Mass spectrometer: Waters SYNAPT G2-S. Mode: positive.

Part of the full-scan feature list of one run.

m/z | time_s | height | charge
762.554 | 553 | 1.1e3 | -
586.349 | 553 | 9.4e2 | 2
576.886 | 553 | 9.3e2 | -
597.369 | 553 | 8.6e2 | 2
585.386 | 553 | 6.8e2 | -
578.391 | 553 | 5.5e2 | -
807.537 | 553 | 2.8e2 | -
531.352 | 553 | 2.7e2 | -
586.907 | 554 | 2.4e3 | 2
578.361 | 554 | 1.9e3 | -
605.884 | 554 | 1.6e3 | 2
608.363 | 554 | 1.2e3 | 2
567.370 | 554 | 1.1e3 | -
633.409 | 554 | 7.7e2 | -
718.530 | 554 | 6.8e2 | -
600.403 | 554 | 6.4e2 | -
611.897 | 554 | 5.8e2 | -
697.487 | 554 | 4.2e2 | -
569.057 | 554 | 4.0e2 | -
619.883 | 554 | 3.5e2 | -
585.724 | 554 | 3.4e2 | -
766.508 | 554 | 3.1e2 | -
721.976 | 554 | 2.9e2 | -
240.099 | 555 | 2.0e3 | -
583.872 | 555 | 1.5e3 | 2
575.356 | 555 | 9.3e2 | 2
800.543 | 555 | 8.3e2 | -
762.562 | 555 | 8.1e2 | -
570.710 | 555 | 7.7e2 | 3
547.350 | 555 | 7.6e2 | -
723.483 | 555 | 5.9e2 | -
184.073 | 556 | 2.7e3 | -
542.881 | 556 | 2.5e3 | 2
520.868 | 556 | 1.8e3 | 1
540.315 | 556 | 1.6e3 | -
564.336 | 556 | 1.2e3 | -
553.344 | 556 | 1.1e3 | -
803.025 | 556 | 8.4e2 | 2
532.860 | 556 | 6.6e2 | -
1084.750 | 556 | 6.2e2 | -
783.486 | 556 | 5.6e2 | -
587.909 | 556 | 5.4e2 | -
545.861 | 556 | 5.2e2 | -
528.338 | 556 | 4.9e2 | 3
609.406 | 556 | 3.0e2 | -
529.381 | 557 | 3.2e3 | 2
756.518 | 557 | 2.2e3 | 2
778.531 | 557 | 1.6e3 | 2
726.495 | 557 | 1.4e3 | -
781.007 | 557 | 1.1e3 | 2
748.509 | 557 | 6.0e2 | -
567.872 | 557 | 5.4e2 | -
758.025 | 557 | 4.1e2 | -
507.367 | 559 | 2.2e3 | 2
556.350 | 559 | 2.1e3 | 2
561.859 | 559 | 1.2e3 | -
739.462 | 559 | 1.2e3 | -
531.329 | 559 | 9.2e2 | -
725.993 | 559 | 9.0e2 | -
578.864 | 559 | 8.8e2 | -
517.829 | 559 | 8.8e2 | -
497.334 | 559 | 8.2e2 | -
766.982 | 559 | 8.2e2 | 2
523.847 | 559 | 8.1e2 | 2
526.682 | 559 | 7.8e2 | -
695.468 | 559 | 7.4e2 | -
525.368 | 559 | 4.4e2 | -
607.373 | 559 | 3.4e2 | -
535.686 | 559 | 2.9e2 | -
534.335 | 560 | 2.0e3 | 2
512.322 | 560 | 1.9e3 | 2
759.000 | 560 | 1.8e3 | 2
498.854 | 560 | 1.8e3 | -
722.959 | 560 | 1.7e3 | 2
539.846 | 560 | 1.4e3 | -
703.981 | 560 | 1.3e3 | 2
521.371 | 560 | 1.2e3 | -
745.469 | 560 | 1.0e3 | 2
509.318 | 560 | 8.7e2 | -
725.433 | 560 | 8.5e2 | 2
501.332 | 560 | 8.2e2 | 2
800.547 | 560 | 7.5e2 | -
541.357 | 560 | 6.9e2 | -
822.565 | 560 | 4.6e2 | -
558.021 | 560 | 2.9e2 | -
509.845 | 561 | 2.5e3 | 2
736.982 | 561 | 2.4e3 | 2
717.449 | 561 | 1.4e3 | 2
703.425 | 561 | 1.2e3 | 2
748.004 | 561 | 8.3e2 | -
512.006 | 561 | 7.8e2 | 3
747.453 | 561 | 7.4e2 | 2
706.462 | 561 | 7.0e2 | -
564.836 | 561 | 7.0e2 | -
562.353 | 561 | 7.0e2 | -
479.319 | 561 | 6.7e2 | -
498.301 | 561 | 6.4e2 | -
717.475 | 561 | 5.3e2 | -
634.084 | 561 | 4.7e2 | 3
603.291 | 562 | 2.5e3 | -
681.964 | 562 | 2.4e3 | 2
700.942 | 562 | 1.8e3 | 2
681.411 | 562 | 1.5e3 | 2
476.841 | 562 | 1.4e3 | 2
485.355 | 562 | 9.1e2 | 2
952.675 | 562 | 9.0e2 | -
590.048 | 562 | 6.1e2 | -
520.811 | 562 | 6.0e2 | -
761.472 | 562 | 5.6e2 | -
957.630 | 562 | 5.6e2 | -
662.428 | 562 | 5.4e2 | -
170.096 | 562 | 5.4e2 | -
692.429 | 562 | 4.8e2 | -
191.128 | 562 | 4.2e2 | -
495.819 | 562 | 3.9e2 | -
722.473 | 562 | 3.4e2 | -
508.339 | 563 | 2.9e3 | -
678.931 | 563 | 2.5e3 | 2
673.423 | 563 | 2.5e3 | 2
487.833 | 563 | 1.8e3 | 2
673.454 | 563 | 1.2e3 | -
499.355 | 563 | 1.1e3 | -
629.428 | 563 | 1.1e3 | -
703.418 | 563 | 1.1e3 | 2
651.440 | 563 | 9.0e2 | 2
684.439 | 563 | 8.5e2 | 2
454.828 | 563 | 8.3e2 | -
619.408 | 563 | 8.1e2 | -
670.422 | 563 | 7.9e2 | -
487.302 | 563 | 6.3e2 | -
603.081 | 563 | 6.2e2 | -
695.969 | 563 | 5.8e2 | -
618.092 | 563 | 4.9e2 | -
632.430 | 563 | 4.2e2 | -
510.845 | 563 | 4.1e2 | -
659.953 | 564 | 2.5e3 | 2
656.919 | 564 | 2.3e3 | 2
381.109 | 564 | 1.9e3 | -
515.312 | 564 | 1.9e3 | -
695.436 | 564 | 1.8e3 | 2
490.310 | 564 | 1.2e3 | 2
605.070 | 564 | 9.1e2 | -
577.033 | 564 | 8.5e2 | 3
588.741 | 564 | 7.3e2 | -
996.696 | 564 | 6.8e2 | -
913.602 | 564 | 6.4e2 | -
573.730 | 564 | 6.3e2 | 3
606.718 | 564 | 6.2e2 | -
457.305 | 564 | 4.8e2 | -
152.071 | 564 | 4.2e2 | -
792.535 | 564 | 3.3e2 | -
615.928 | 565 | 3.3e3 | 2
651.409 | 565 | 3.1e3 | 2
590.394 | 565 | 1.4e3 | -
864.622 | 565 | 1.3e3 | 1
908.651 | 565 | 1.2e3 | 1
662.434 | 565 | 1.0e3 | 2
465.819 | 565 | 8.7e2 | -
682.973 | 565 | 7.2e2 | -
568.389 | 565 | 7.0e2 | -
684.449 | 565 | 6.9e2 | -
590.728 | 565 | 6.6e2 | -
832.042 | 565 | 6.1e2 | -
854.555 | 565 | 5.8e2 | -
592.043 | 565 | 4.4e2 | 3
564.342 | 565 | 3.8e2 | -
629.397 | 566 | 3.1e3 | 2
634.905 | 566 | 2.7e3 | 2
603.427 | 566 | 2.2e3 | -
618.406 | 566 | 1.8e3 | 2
659.396 | 566 | 1.5e3 | 2
575.380 | 566 | 1.5e3 | 3
561.042 | 566 | 1.3e3 | -
626.388 | 566 | 1.3e3 | -
607.415 | 566 | 1.2e3 | -
807.548 | 566 | 1.1e3 | -
468.298 | 566 | 1.1e3 | -
357.170 | 566 | 1.0e3 | -
615.869 | 566 | 1.0e3 | 2
604.377 | 566 | 9.9e2 | -
810.030 | 566 | 9.0e2 | 2
608.378 | 566 | 8.6e2 | -
559.055 | 566 | 8.5e2 | 3
682.410 | 566 | 8.4e2 | 1
599.396 | 566 | 7.2e2 | -
239.092 | 566 | 6.2e2 | -
551.356 | 566 | 6.1e2 | -
829.565 | 566 | 6.1e2 | 1
629.930 | 566 | 5.3e2 | -
591.355 | 566 | 5.0e2 | -
785.539 | 567 | 2.7e3 | 2
637.382 | 567 | 1.8e3 | 2
546.031 | 567 | 1.8e3 | -
615.371 | 567 | 1.8e3 | 2
593.360 | 567 | 1.6e3 | -
562.361 | 567 | 1.4e3 | 3
567.684 | 567 | 7.3e2 | -
653.765 | 567 | 6.5e2 | -
660.958 | 567 | 6.3e2 | -
553.377 | 567 | 6.2e2 | -
585.370 | 568 | 3.0e3 | 2
571.901 | 568 | 2.9e3 | 2
612.893 | 568 | 2.7e3 | 2
788.017 | 568 | 1.8e3 | 2
596.391 | 568 | 1.7e3 | 2
531.356 | 568 | 1.4e3 | 3
640.416 | 568 | 1.4e3 | -
547.686 | 568 | 1.2e3 | 3
777.025 | 568 | 1.1e3 | -
533.008 | 568 | 1.1e3 | 3
774.494 | 568 | 1.0e3 | -
582.360 | 568 | 9.3e2 | -
544.378 | 568 | 9.2e2 | -
540.353 | 568 | 7.2e2 | 3
189.149 | 568 | 6.1e2 | -
585.398 | 568 | 5.9e2 | -
207.068 | 568 | 5.0e2 | -
652.446 | 568 | 5.0e2 | -
563.358 | 569 | 2.4e3 | 2
590.879 | 569 | 2.3e3 | 2
574.378 | 569 | 1.6e3 | 2
593.354 | 569 | 1.4e3 | 2
516.681 | 569 | 1.3e3 | 3
560.711 | 569 | 1.2e3 | -
820.599 | 569 | 1.2e3 | 1
560.349 | 569 | 1.1e3 | -
546.700 | 569 | 9.1e2 | -
518.666 | 569 | 9.1e2 | -
776.469 | 569 | 8.0e2 | -
503.657 | 569 | 7.9e2 | -
796.006 | 569 | 7.7e2 | -
530.039 | 569 | 7.7e2 | -
511.007 | 569 | 7.6e2 | 3
724.489 | 569 | 7.5e2 | 2
229.141 | 569 | 6.5e2 | -
625.732 | 569 | 5.8e2 | -
798.485 | 569 | 4.9e2 | 2
549.887 | 571 | 2.6e3 | 2
568.867 | 571 | 1.8e3 | 2
746.471 | 571 | 1.4e3 | 2
624.081 | 571 | 1.2e3 | -
538.335 | 571 | 1.1e3 | -
624.746 | 571 | 8.4e2 | -
571.848 | 571 | 7.6e2 | -
502.006 | 571 | 7.4e2 | 3
563.389 | 571 | 7.4e2 | -
436.344 | 571 | 6.4e2 | -
746.502 | 571 | 6.3e2 | -
735.981 | 571 | 5.6e2 | -
733.447 | 571 | 5.4e2 | -
821.550 | 571 | 5.2e2 | -
703.442 | 571 | 4.9e2 | -
733.000 | 572 | 2.0e3 | 2
755.012 | 572 | 1.4e3 | 2
773.992 | 572 | 1.3e3 | -
552.366 | 572 | 1.2e3 | 2
768.482 | 572 | 9.6e2 | 2
746.464 | 572 | 9.5e2 | 2
713.465 | 572 | 9.2e2 | -
808.051 | 572 | 8.9e2 | -
692.459 | 572 | 8.4e2 | -
1054.740 | 572 | 8.2e2 | -
530.856 | 572 | 7.3e2 | -
608.423 | 572 | 6.5e2 | -
825.550 | 572 | 6.5e2 | -
147.102 | 572 | 5.4e2 | -
688.974 | 573 | 3.2e3 | 2
148.533 | 573 | 2.9e3 | -
276.633 | 573 | 2.7e3 | -
710.987 | 573 | 2.7e3 | 2
497.314 | 573 | 1.4e3 | -
732.442 | 573 | 1.3e3 | 2
609.403 | 573 | 1.1e3 | 3
757.494 | 573 | 7.5e2 | 2
638.755 | 573 | 6.7e2 | 3
622.762 | 573 | 5.8e2 | -
781.529 | 573 | 5.7e2 | -
1059.699 | 573 | 5.7e2 | -
754.449 | 573 | 5.4e2 | -
131.107 | 573 | 4.2e2 | -
729.965 | 574 | 2.4e3 | 2
724.457 | 574 | 2.1e3 | 2
751.979 | 574 | 1.9e3 | 2
541.344 | 574 | 1.7e3 | 2
691.452 | 574 | 1.4e3 | 2
680.461 | 574 | 1.2e3 | -
546.853 | 574 | 1.1e3 | -
735.482 | 574 | 8.5e2 | -
602.079 | 574 | 5.9e2 | -
560.847 | 574 | 4.9e2 | -
707.952 | 575 | 2.8e3 | 2
702.445 | 575 | 2.0e3 | 2
527.875 | 575 | 1.8e3 | 2
710.429 | 575 | 1.6e3 | 2
594.728 | 575 | 1.6e3 | 3
549.333 | 575 | 9.2e2 | 2
754.957 | 575 | 8.9e2 | -
145.123 | 575 | 8.7e2 | -
677.441 | 575 | 8.4e2 | -
596.715 | 575 | 7.2e2 | -
699.434 | 575 | 6.7e2 | -
572.728 | 575 | 6.4e2 | -
516.853 | 576 | 2.8e3 | 2
514.375 | 576 | 2.1e3 | 2
565.379 | 576 | 2.1e3 | 3
505.862 | 576 | 1.8e3 | 2
580.054 | 576 | 1.5e3 | 3
658.445 | 576 | 1.5e3 | 2
724.452 | 576 | 1.4e3 | -
593.077 | 576 | 1.1e3 | 3
587.401 | 576 | 1.1e3 | 3
570.702 | 576 | 8.4e2 | -
1010.716 | 576 | 8.2e2 | -
587.030 | 576 | 8.1e2 | -
702.474 | 576 | 7.9e2 | 2
666.961 | 577 | 3.2e3 | 2
663.927 | 577 | 2.8e3 | 2
567.032 | 577 | 1.6e3 | 3
669.439 | 577 | 1.5e3 | 2
836.572 | 577 | 1.4e3 | 1
549.051 | 577 | 1.2e3 | 3
483.849 | 577 | 1.1e3 | -
558.051 | 577 | 1.1e3 | -
524.840 | 577 | 1.0e3 | -
519.832 | 577 | 9.7e2 | -
859.090 | 577 | 8.8e2 | -
545.028 | 577 | 8.1e2 | 3
549.326 | 577 | 7.2e2 | 2
672.777 | 577 | 7.1e2 | 3
693.438 | 577 | 6.4e2 | -
828.556 | 577 | 5.7e2 | -
671.456 | 577 | 5.3e2 | -
636.405 | 578 | 3.3e3 | 2
666.404 | 578 | 2.2e3 | 2
688.417 | 578 | 2.2e3 | 2
552.358 | 578 | 1.8e3 | 3
494.840 | 578 | 1.5e3 | 2
563.727 | 578 | 1.5e3 | 3
530.353 | 578 | 1.3e3 | 3
839.049 | 578 | 1.1e3 | -
578.403 | 578 | 9.9e2 | 3
572.351 | 578 | 9.0e2 | -
554.007 | 578 | 8.4e2 | -
966.692 | 578 | 8.2e2 | -
585.715 | 578 | 7.0e2 | -
497.819 | 578 | 6.8e2 | -
505.309 | 578 | 6.6e2 | -
680.962 | 578 | 6.4e2 | -
550.346 | 578 | 5.6e2 | -
658.418 | 579 | 3.2e3 | 2
550.703 | 579 | 2.1e3 | 3
814.558 | 579 | 2.0e3 | 2
647.428 | 579 | 1.7e3 | 2
817.037 | 579 | 1.7e3 | 2
649.421 | 579 | 1.1e3 | -
543.377 | 579 | 1.1e3 | -
534.377 | 579 | 1.1e3 | 3
581.709 | 579 | 1.0e3 | 3
557.679 | 579 | 9.1e2 | 3
560.038 | 579 | 8.9e2 | -
655.412 | 579 | 8.7e2 | -
643.760 | 579 | 8.4e2 | -
701.462 | 579 | 6.5e2 | -
641.914 | 580 | 2.9e3 | 2
636.399 | 580 | 2.6e3 | 2
644.391 | 580 | 2.2e3 | 2
625.413 | 580 | 1.9e3 | 2
762.019 | 580 | 1.6e3 | 2
780.998 | 580 | 1.5e3 | 2
537.680 | 580 | 1.3e3 | 3
543.340 | 580 | 1.3e3 | -
922.665 | 580 | 1.1e3 | -
492.362 | 580 | 1.1e3 | -
602.423 | 580 | 1.0e3 | -
775.486 | 580 | 9.6e2 | 2
784.033 | 580 | 9.4e2 | 2
665.414 | 580 | 8.7e2 | -
711.473 | 580 | 8.1e2 | -
825.027 | 580 | 7.3e2 | 2
650.408 | 580 | 6.6e2 | -
556.027 | 580 | 6.4e2 | -
614.391 | 581 | 3.1e3 | 2
795.025 | 581 | 2.2e3 | 2
536.028 | 581 | 2.2e3 | 3
603.399 | 581 | 1.6e3 | 2
523.005 | 581 | 1.4e3 | -
636.435 | 581 | 1.1e3 | 2
672.410 | 581 | 1.0e3 | -
611.388 | 581 | 8.9e2 | -
742.483 | 581 | 6.9e2 | -
475.306 | 581 | 5.7e2 | -
753.511 | 581 | 5.5e2 | 2
619.900 | 583 | 2.7e3 | 2
758.985 | 583 | 2.1e3 | 2
753.478 | 583 | 1.8e3 | 2
521.352 | 583 | 1.7e3 | 3
761.463 | 583 | 1.6e3 | 1
622.378 | 583 | 1.6e3 | 2
581.385 | 583 | 1.5e3 | -
629.085 | 583 | 1.4e3 | -
